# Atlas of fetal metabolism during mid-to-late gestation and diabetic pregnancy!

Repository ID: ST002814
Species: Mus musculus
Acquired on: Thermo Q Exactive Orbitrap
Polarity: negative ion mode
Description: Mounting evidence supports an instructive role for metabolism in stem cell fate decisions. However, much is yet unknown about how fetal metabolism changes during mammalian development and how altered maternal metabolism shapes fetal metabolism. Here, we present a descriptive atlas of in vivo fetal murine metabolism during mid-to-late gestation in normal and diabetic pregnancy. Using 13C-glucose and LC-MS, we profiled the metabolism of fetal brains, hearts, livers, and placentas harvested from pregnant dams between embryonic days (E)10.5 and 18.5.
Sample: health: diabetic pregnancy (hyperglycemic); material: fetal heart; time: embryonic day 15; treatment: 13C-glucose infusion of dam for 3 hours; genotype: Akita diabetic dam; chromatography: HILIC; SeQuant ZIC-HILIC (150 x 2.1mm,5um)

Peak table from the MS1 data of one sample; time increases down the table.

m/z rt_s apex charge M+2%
182.9387 16 5.4e4 - -
182.9564 43 7.3e4 - -
182.9277 43 2.5e4 - -
183.0011 43 1.1e4 - -
184.9532 46 2.6e4 - -
166.0383 46 1.3e4 - -
166.0688 50 1.1e4 - -
184.9431 50 1.0e4 - -
183.0287 53 3.9e4 - -
182.8983 57 3.9e4 - -
182.9550 63 8.0e4 - -
166.0464 63 3.1e4 - -
343.0630 70 2.1e4 - -
182.9878 77 9.0e4 - -
183.0282 77 5.1e4 - -
94.9917 77 1.5e4 - -
788.5209 86 2.3e5 - -
890.5528 89 2.1e5 - -
637.3054 89 1.7e5 - -
233.1543 92 2.2e5 - -
375.3115 92 2.2e5 - -
564.3432 94 1.7e5 - -
817.5410 94 1.6e5 - -
183.0102 97 1.8e5 - -
183.1379 100 2.0e5 - -
796.5607 100 1.5e5 - -
187.1328 103 2.1e5 - -
196.1333 103 1.6e5 - -
227.1283 106 2.0e5 - -
145.0493 106 1.7e5 - -
99.0438 106 1.3e5 - -
281.2366 109 2.1e5 - -
433.1496 109 2.0e5 - -
283.2330 109 1.9e5 - -
269.1752 109 1.8e5 - -
150.9472 109 1.1e5 - -
213.1126 114 1.8e5 - -
136.0391 114 1.8e5 - -
187.0061 114 1.6e5 - -
155.0702 114 1.5e5 - -
